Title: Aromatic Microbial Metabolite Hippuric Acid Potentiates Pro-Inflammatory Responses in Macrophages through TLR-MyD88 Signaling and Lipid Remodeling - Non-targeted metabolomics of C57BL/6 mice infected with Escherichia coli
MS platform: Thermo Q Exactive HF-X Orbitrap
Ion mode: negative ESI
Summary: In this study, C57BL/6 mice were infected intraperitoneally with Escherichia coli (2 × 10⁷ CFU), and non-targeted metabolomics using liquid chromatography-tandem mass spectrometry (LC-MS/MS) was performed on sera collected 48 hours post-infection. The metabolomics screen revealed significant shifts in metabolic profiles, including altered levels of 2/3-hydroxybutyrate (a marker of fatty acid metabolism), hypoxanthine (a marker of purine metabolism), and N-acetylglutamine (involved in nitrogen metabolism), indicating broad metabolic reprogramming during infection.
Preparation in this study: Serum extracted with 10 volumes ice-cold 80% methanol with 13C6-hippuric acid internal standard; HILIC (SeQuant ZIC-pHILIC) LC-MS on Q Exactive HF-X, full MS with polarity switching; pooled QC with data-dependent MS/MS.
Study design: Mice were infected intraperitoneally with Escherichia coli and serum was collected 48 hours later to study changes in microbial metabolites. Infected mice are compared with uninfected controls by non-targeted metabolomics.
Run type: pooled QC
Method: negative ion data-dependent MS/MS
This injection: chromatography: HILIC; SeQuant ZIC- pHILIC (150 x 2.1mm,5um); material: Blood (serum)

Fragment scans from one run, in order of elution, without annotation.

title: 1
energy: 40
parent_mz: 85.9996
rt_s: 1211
productMz: [86.000, 81.238, 71.185, 71.132, 63.202, 50.292]
I: [100, 4, 4, 4, 3, 3]

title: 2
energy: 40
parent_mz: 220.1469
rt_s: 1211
productMz: [220.148, 205.866, 205.124, 187.855, 177.128, 148.053, 116.929, 55.044, 55.039, 55.036]
I: [100, 2, 31, 2, 1, 7, 4, 2, 1, 1]

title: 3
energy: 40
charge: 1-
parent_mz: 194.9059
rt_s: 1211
productMz: [181.002, 178.903, 177.895, 160.892, 153.019, 135.009, 125.024, 117.928, 107.014, 79.019]
I: [53, 12, 100, 8, 4, 19, 5, 8, 4, 3]

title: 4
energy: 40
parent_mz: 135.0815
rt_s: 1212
productMz: [135.082, 107.051, 60.022]
I: [100, 34, 29]

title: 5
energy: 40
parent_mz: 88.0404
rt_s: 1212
productMz: [88.040, 83.591]
I: [100, 23]

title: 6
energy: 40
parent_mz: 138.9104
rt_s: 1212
productMz: [138.910, 115.921, 109.025]
I: [63, 100, 27]

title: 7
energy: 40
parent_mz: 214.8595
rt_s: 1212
productMz: [214.860, 197.857, 116.929, 114.934, 90.923, 65.067]
I: [73, 100, 35, 34, 5, 4]

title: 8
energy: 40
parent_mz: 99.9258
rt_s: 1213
productMz: [99.926, 71.085, 68.347, 60.469]
I: [100, 5, 5, 5]

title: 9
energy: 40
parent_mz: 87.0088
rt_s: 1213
productMz: [79.127, 78.959, 75.183]
I: [12, 100, 13]

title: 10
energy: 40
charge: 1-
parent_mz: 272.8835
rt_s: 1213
productMz: [272.883, 254.873, 236.862, 116.929, 99.926, 61.988]
I: [27, 3, 4, 100, 3, 7]

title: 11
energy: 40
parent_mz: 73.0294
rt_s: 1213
productMz: [73.030, 65.463]
I: [100, 3]

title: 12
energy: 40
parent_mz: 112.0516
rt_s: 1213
productMz: [112.052, 101.782, 96.884, 96.629, 88.757, 85.762, 55.403, 50.812]
I: [100, 17, 18, 14, 18, 15, 16, 16]

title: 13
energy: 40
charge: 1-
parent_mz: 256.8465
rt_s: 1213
productMz: [243.281, 231.244, 156.894, 116.929, 99.925, 83.050]
I: [2, 2, 5, 100, 2, 3]

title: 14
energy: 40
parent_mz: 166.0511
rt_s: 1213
productMz: [166.054, 136.053, 80.965, 79.957]
I: [100, 1, 3, 56]

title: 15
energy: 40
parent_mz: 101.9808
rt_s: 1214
productMz: [99.300, 67.216, 61.988, 52.286]
I: [46, 41, 100, 47]

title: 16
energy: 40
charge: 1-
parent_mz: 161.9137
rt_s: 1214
productMz: [161.914, 115.921, 61.988]
I: [16, 100, 2]

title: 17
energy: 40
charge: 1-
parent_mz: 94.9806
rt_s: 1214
productMz: [77.970, 74.045, 72.500, 58.466, 50.528]
I: [100, 3, 3, 3, 3]

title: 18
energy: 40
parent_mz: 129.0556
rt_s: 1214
productMz: [126.696, 106.498, 75.919, 58.023, 52.609]
I: [94, 100, 96, 96, 87]

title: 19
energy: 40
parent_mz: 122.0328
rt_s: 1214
productMz: [110.937, 107.952, 105.034, 95.964, 94.012, 88.117, 77.069, 67.023, 63.939, 53.941]
I: [100, 89, 83, 76, 79, 95, 82, 91, 73, 77]

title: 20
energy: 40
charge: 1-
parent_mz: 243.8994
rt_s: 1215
productMz: [243.900, 197.907, 151.913, 61.988]
I: [33, 26, 2, 100]

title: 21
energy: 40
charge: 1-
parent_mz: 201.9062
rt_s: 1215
productMz: [116.929, 99.926]
I: [100, 5]

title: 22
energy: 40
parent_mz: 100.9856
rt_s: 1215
productMz: [73.029, 60.993, 56.996]
I: [87, 100, 80]

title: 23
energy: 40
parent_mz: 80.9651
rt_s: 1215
productMz: [80.965, 78.959, 65.020]
I: [100, 6, 5]

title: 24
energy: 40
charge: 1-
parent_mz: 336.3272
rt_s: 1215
productMz: [336.328, 274.883, 224.212, 139.973, 50.016]
I: [100, 20, 20, 17, 19]

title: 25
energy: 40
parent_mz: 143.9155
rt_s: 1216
productMz: [99.926, 86.594, 52.932]
I: [100, 18, 19]

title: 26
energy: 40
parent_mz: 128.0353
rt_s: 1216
productMz: [128.036, 73.284, 72.257, 70.990, 57.685]
I: [100, 29, 29, 28, 32]

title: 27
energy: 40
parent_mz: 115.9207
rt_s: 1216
productMz: [115.921, 99.926, 57.018, 56.360, 51.503]
I: [100, 41, 6, 6, 6]

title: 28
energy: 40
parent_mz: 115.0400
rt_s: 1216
productMz: [97.931, 82.846, 81.489, 75.150, 65.687, 61.859, 50.462]
I: [100, 5, 7, 5, 4, 5, 6]

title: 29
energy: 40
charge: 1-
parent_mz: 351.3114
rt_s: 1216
productMz: [342.310, 330.808, 116.928, 80.046, 74.066, 63.016, 61.904]
I: [35, 15, 100, 14, 15, 15, 17]

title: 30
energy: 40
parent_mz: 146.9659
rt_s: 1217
productMz: [132.285, 97.378, 88.659, 71.096, 67.623, 61.988, 58.731]
I: [10, 7, 6, 7, 7, 100, 7]
